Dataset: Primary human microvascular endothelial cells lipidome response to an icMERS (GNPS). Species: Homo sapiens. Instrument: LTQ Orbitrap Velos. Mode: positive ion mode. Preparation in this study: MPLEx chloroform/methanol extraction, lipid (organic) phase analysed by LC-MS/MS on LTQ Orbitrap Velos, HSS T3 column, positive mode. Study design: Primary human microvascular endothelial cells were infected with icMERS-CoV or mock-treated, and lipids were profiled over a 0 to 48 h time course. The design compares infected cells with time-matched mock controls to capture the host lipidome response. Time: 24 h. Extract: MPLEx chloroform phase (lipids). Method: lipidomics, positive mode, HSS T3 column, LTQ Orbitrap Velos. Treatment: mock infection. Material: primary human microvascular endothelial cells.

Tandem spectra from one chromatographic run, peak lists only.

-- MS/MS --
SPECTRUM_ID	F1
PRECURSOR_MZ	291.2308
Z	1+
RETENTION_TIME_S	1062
mass       RA
147.111    86
235.123    42
245.244    119
255.208    133
273.212    999
273.822    46

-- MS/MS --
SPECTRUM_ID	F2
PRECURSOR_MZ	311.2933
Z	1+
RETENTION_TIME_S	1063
mass       RA
81.097     94
83.108     65
95.113     220
97.124     103
109.095    488
111.133    109
125.137    143
127.096    153
137.088    248
149.118    133
151.130    999
163.121    50
165.165    451
167.168    46
169.101    96
177.209    109
179.214    212
191.154    302
193.148    87
205.241    140
219.188    71
233.218    219
249.255    102
251.164    94
267.261    83
275.265    894
279.248    64
293.242    784

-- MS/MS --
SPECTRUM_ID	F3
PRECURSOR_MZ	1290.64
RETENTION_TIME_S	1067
mass       RA
496.506    376
542.260    264
550.337    218
581.626    715
592.105    313
624.363    503
645.511    281
654.770    175
662.388    331
691.245    362
829.679    235
838.597    616
842.401    328
882.361    999
984.382    155
1001.783   704
1006.600   652
1008.159   350
1018.987   180
1023.620   197
1048.159   230
1079.403   467
1088.666   120
1103.163   186
1109.462   378
1132.716   907
1141.518   474
1171.684   432
1205.696   481
1209.373   297
1227.468   413
1254.463   312
1255.766   180
1265.733   319
1272.817   564
1273.630   227

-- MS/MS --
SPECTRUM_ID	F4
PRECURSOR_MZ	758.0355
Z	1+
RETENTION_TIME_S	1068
mass       RA
184.073    78
255.230    86
281.051    50
281.247    196
282.250    157
340.004    999
646.453    64

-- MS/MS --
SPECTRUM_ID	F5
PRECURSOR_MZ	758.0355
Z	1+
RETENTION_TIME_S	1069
mass       RA
255.303    124
281.136    138
282.220    73
339.970    999
429.230    49
493.456    44
503.158    134
560.527    44
599.234    41
645.624    143
646.525    495
659.603    62
682.464    45
699.053    107
722.631    169
727.639    56
739.667    196
740.741    607
741.639    153
749.099    49

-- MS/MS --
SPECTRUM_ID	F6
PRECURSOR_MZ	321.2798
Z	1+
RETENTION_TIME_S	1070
mass       RA
111.123    47
123.163    85
135.155    40
137.111    52
139.156    41
149.104    84
151.154    69
153.156    51
165.143    46
177.228    61
181.094    73
193.174    45
195.081    92
205.221    65
209.132    900
219.200    64
223.238    73
233.249    41
237.237    82
247.212    54
251.236    107
263.296    152
265.202    122
275.285    91
279.291    55
285.268    107
293.321    41
303.260    999
304.231    60

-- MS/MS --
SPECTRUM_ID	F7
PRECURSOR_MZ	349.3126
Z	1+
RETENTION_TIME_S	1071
mass       RA
95.081     86
109.116    112
111.092    62
121.093    51
123.066    228
125.098    92
133.093    44
137.128    90
139.168    47
149.121    136
151.115    93
163.140    49
165.143    126
179.157    66
181.089    48
191.162    183
193.149    46
195.078    44
203.226    52
205.219    83
209.258    75
211.146    53
223.234    72
227.174    56
237.154    70
265.218    48
289.228    63
291.349    114
293.257    71
303.276    68
307.325    50
313.260    140
314.109    45
321.261    43
331.279    999
332.352    67

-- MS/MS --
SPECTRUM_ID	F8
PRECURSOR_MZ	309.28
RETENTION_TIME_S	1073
mass       RA
109.105    192
123.131    81
137.152    71
149.144    57
151.129    143
165.171    109
167.136    40
179.164    47
193.170    48
207.116    44
221.183    42
225.137    53
233.291    53
249.280    54
251.245    354
253.138    118
263.287    43
273.286    291
277.257    75
291.277    999
292.292    62

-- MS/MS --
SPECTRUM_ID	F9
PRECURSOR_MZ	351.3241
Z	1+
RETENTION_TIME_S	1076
mass       RA
95.085     446
97.101     172
99.080     72
107.085    117
109.101    999
111.116    160
113.059    126
121.101    196
123.117    612
127.111    191
135.081    76
135.116    118
137.095    84
137.132    311
139.112    56
147.118    52
149.059    123
149.096    204
149.132    209
151.148    672
155.106    139
161.132    55
163.112    65
163.148    176
165.164    120
177.163    99
191.179    223
201.129    76
205.195    87
229.122    80
229.160    110
305.283    55
315.230    167
315.264    55
333.276    196
333.317    99

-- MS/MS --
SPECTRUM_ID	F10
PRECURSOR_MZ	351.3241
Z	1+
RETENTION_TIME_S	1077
mass       RA
123.120    55
149.150    43
151.155    169
191.213    115
205.169    44
229.236    49
295.325    56
305.342    46
315.339    151
333.297    999
334.404    53

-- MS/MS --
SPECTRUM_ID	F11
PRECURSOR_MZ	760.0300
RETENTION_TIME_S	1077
mass       RA
171.169    54
184.040    155
227.213    208
255.310    69
281.157    74
309.291    436
340.070    157
341.105    77
342.086    115
371.222    54
457.300    46
475.183    45
476.318    44
547.310    258
589.160    50
593.452    147
606.565    55
614.338    73
632.997    52
646.613    68
647.478    313
648.588    96
675.356    157
676.880    51
698.995    57
700.585    65
708.214    60
723.661    57
724.509    54
725.585    63
730.143    949
741.753    124
742.812    464
743.579    999
751.270    220
752.157    757

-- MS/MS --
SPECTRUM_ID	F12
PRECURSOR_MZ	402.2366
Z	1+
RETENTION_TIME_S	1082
mass       RA
97.049     50
109.120    59
149.183    56
195.114    84
219.187    50
239.162    82
240.132    67
251.190    62
253.290    50
269.244    59
271.185    62
276.194    144
283.268    65
288.283    52
290.357    59
299.313    61
318.205    895
319.325    101
325.347    49
329.334    58
339.351    118
341.221    57
342.271    392
343.342    96
344.277    116
346.350    141
347.049    60
351.204    71
356.080    49
357.148    69
359.291    52
367.343    152
374.377    123
383.274    241
384.310    999
385.295    858

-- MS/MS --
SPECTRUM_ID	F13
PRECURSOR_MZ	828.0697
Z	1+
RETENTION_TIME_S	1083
mass       RA
340.026    423
453.995    999
635.425    68
759.501    46
809.731    73
811.005    511
811.743    73
819.215    57

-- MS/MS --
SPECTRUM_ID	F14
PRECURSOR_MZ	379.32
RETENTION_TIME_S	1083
mass       RA
95.085     116
97.101     65
109.101    314
111.116    82
121.101    91
123.117    229
125.096    48
127.112    50
135.080    53
135.117    107
137.096    73
137.132    133
149.059    116
149.132    129
151.111    43
151.148    168
155.106    43
163.112    49
163.148    82
165.163    75
177.163    53
179.143    58
189.164    43
191.179    91
209.153    42
219.174    46
233.226    103
251.236    64
257.153    161
321.278    52
333.313    43
343.223    189
343.299    130
351.205    50
361.309    459
379.317    999

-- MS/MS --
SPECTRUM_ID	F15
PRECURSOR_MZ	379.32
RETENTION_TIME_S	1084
mass       RA
123.098    42
151.106    48
209.091    43
251.184    62
257.225    76
319.297    44
321.320    52
323.067    48
333.330    72
343.322    138
361.289    999
362.291    47

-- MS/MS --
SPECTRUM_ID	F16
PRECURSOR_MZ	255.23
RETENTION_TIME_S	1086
mass       RA
143.057    67
145.061    40
153.189    44
157.190    69
171.133    119
185.169    149
195.143    493
199.148    299
209.146    48
213.148    66
219.212    280
237.224    999

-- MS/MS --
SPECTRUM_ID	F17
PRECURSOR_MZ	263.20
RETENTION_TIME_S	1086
mass       RA
95.085     48
97.101     38
107.049    19
109.101    53
121.101    18
123.080    18
123.117    103
133.064    20
135.080    196
135.117    16
137.059    16
137.096    17
137.132    24
147.080    58
147.117    14
149.059    24
149.096    95
149.132    17
151.075    145
151.148    16
161.096    101
161.132    14
163.112    30
165.091    130
175.111    205
177.127    20
179.106    90
179.143    16
189.127    71
193.122    22
203.143    20
207.137    18
207.174    13
245.190    44
245.226    65
263.200    999

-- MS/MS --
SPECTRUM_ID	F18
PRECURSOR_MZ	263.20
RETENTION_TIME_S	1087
mass       RA
97.131     79
109.050    57
123.110    147
137.089    94
149.186    178
151.083    117
161.202    90
163.167    102
165.141    132
175.119    274
177.212    77
179.134    142
189.112    103
191.159    44
193.227    82
205.250    70
207.097    59
245.172    999

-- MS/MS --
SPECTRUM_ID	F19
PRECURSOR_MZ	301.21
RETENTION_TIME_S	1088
mass       RA
135.105    45
140.094    102
141.181    67
149.069    189
179.112    47
189.117    136
201.094    45
203.122    66
217.092    999
227.073    63
231.199    87
243.238    100
245.125    216
255.187    72
259.176    94
273.287    44
283.249    574

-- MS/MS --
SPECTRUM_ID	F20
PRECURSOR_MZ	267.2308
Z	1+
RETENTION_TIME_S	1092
mass       RA
95.085     216
97.101     91
98.984     79
107.085    32
109.101    255
111.116    78
113.059    192
113.096    34
121.101    55
123.080    71
123.117    256
125.096    32
135.117    36
137.096    92
137.132    360
141.091    118
149.132    32
151.111    72
151.148    210
155.107    100
161.132    64
163.148    37
165.127    143
165.163    108
169.085    38
169.122    37
175.148    32
179.143    149
183.138    303
191.179    94
193.159    61
197.153    61
221.226    116
231.210    126
249.221    396
267.231    999

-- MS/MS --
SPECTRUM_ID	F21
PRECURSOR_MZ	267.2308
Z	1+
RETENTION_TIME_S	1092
mass       RA
95.126     44
109.128    55
123.137    111
137.164    107
151.169    98
165.174    136
169.135    55
179.221    55
183.137    168
191.231    53
197.148    62
209.201    41
211.171    77
221.255    189
231.264    162
249.265    999

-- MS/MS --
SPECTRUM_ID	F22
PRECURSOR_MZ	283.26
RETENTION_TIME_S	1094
mass       RA
109.125    70
123.141    73
137.155    107
149.131    48
151.199    59
181.233    50
191.171    61
207.199    40
225.274    51
227.070    61
237.287    47
247.224    392
265.242    999
283.263    43

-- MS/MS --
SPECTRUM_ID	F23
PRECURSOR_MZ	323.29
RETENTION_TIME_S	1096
mass       RA
95.103     41
109.122    77
123.123    165
151.140    72
163.163    54
165.181    72
179.150    50
181.201    44
191.220    49
221.149    42
239.159    52
249.192    47
263.203    42
265.230    134
267.196    107
277.257    50
287.267    223
305.268    999

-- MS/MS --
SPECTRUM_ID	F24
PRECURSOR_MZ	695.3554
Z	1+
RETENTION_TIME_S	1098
mass       RA
227.097    61
583.516    74
635.472    60
637.592    64
639.411    78
677.000    48
677.797    273
678.590    101
686.585    999

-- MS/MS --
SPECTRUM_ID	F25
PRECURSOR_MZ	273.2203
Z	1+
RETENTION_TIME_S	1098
mass       RA
95.085     8
107.085    11
109.101    40
119.085    15
121.101    12
123.116    9
125.096    9
127.111    37
131.085    9
133.101    16
135.117    8
145.101    19
147.117    174
149.132    21
157.101    7
159.116    55
161.132    12
167.143    53
171.116    12
173.132    15
175.148    10
185.132    11
189.127    11
189.164    10
191.143    14
199.148    37
203.143    9
213.163    16
215.179    25
217.158    26
229.194    17
231.210    10
245.189    10
245.226    23
255.210    126
273.221    999

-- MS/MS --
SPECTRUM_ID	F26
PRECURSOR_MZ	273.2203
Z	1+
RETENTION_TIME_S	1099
mass       RA
109.108    51
127.093    82
147.146    580
149.191    46
159.103    180
167.144    369
173.141    103
185.125    41
191.242    47
199.172    86
213.155    61
217.170    89
229.186    65
245.221    186
255.207    999

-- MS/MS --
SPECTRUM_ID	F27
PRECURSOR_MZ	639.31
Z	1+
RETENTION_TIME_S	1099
mass       RA
369.182    127
393.085    40
394.089    83
395.091    66
526.183    133
527.185    318
582.244    211
583.248    999
611.325    106
639.312    195

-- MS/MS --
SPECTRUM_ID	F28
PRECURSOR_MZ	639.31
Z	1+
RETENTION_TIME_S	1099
mass       RA
582.513    272
583.317    999
611.410    178

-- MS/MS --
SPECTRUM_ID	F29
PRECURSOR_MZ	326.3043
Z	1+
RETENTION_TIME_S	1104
mass       RA
284.294    125
298.310    999
326.305    694

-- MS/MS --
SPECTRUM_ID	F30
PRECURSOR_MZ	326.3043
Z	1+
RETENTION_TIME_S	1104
mass       RA
183.089    362
284.264    98
291.334    57
298.315    999
308.286    216
309.263    213
326.302    181

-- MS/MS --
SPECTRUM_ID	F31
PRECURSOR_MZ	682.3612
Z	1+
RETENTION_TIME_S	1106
mass       RA
255.204    126
637.316    999
664.795    60
665.445    696
673.716    52

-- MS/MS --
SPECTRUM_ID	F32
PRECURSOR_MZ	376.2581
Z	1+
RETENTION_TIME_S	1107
mass       RA
99.059     80
109.123    51
113.138    48
123.133    92
135.028    65
137.135    56
157.091    65
163.074    65
181.207    67
209.220    76
233.173    64
235.211    46
236.217    100
247.269    58
250.218    45
254.321    66
276.130    41
292.698    111
293.313    423
294.200    88
302.217    251
303.231    63
316.318    82
318.373    40
319.366    63
320.185    75
330.294    68
331.186    64
334.079    52
341.302    144
344.274    53
348.422    105
357.405    88
358.262    999
359.394    433

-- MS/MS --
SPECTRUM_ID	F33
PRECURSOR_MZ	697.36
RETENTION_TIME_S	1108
mass       RA
340.130    44
591.099    539
610.477    63
637.500    120
639.339    999
662.466    46
669.449    91
678.921    57
679.661    149
680.504    240

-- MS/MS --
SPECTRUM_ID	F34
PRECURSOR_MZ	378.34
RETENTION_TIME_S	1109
mass       RA
99.036     77
113.047    46
115.112    42
123.098    44
196.225    64
227.266    147
248.187    73
252.234    90
257.217    42
266.206    55
292.264    52
295.190    49
315.295    46
322.329    97
333.338    60
336.397    45
342.354    86
343.238    85
350.351    90
360.301    999
361.293    934

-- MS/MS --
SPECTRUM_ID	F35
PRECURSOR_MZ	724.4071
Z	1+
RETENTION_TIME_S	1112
mass       RA
184.216    119
239.288    86
255.171    123
283.317    78
323.251    78
364.345    155
488.566    73
539.578    95
573.582    146
585.024    71
594.051    71
598.622    70
615.284    76
623.658    101
632.608    75
637.460    319
638.406    215
650.566    105
661.573    181
665.315    153
666.601    245
667.462    111
673.428    92
678.486    75
689.572    176
692.441    79
694.662    133
695.473    143
697.668    72
698.734    83
703.156    105
705.568    179
706.621    999
707.573    510
708.286    107
715.863    283

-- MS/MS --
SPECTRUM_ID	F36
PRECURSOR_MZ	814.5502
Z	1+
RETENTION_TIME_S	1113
mass       RA
255.209    313
796.962    103
797.584    999

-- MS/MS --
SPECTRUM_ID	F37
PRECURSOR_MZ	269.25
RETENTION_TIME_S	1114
mass       RA
95.112     44
109.121    94
111.103    84
123.163    108
127.157    67
137.139    91
149.142    110
151.196    43
163.209    64
177.209    50
233.237    683
237.278    46
251.228    999

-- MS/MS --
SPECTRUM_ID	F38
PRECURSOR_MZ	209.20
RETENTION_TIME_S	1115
mass       RA
149.111    691
151.144    48
152.990    81
167.133    377
173.181    71
181.193    54
182.153    93
191.098    999

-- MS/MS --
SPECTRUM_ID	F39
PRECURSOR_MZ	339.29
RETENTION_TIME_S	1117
mass       RA
279.283    47
283.180    215
293.246    279
303.313    87
321.269    999
322.226    66

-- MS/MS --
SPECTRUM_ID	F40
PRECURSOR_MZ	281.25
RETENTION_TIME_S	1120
mass       RA
95.093     58
109.095    59
111.109    44
123.139    88
137.174    106
141.087    51
151.171    106
155.133    67
165.164    115
169.148    90
179.182    103
183.157    99
197.121    139
205.207    52
207.121    224
223.192    47
225.205    96
235.258    343
245.226    247
246.199    87
263.245    999
264.245    216
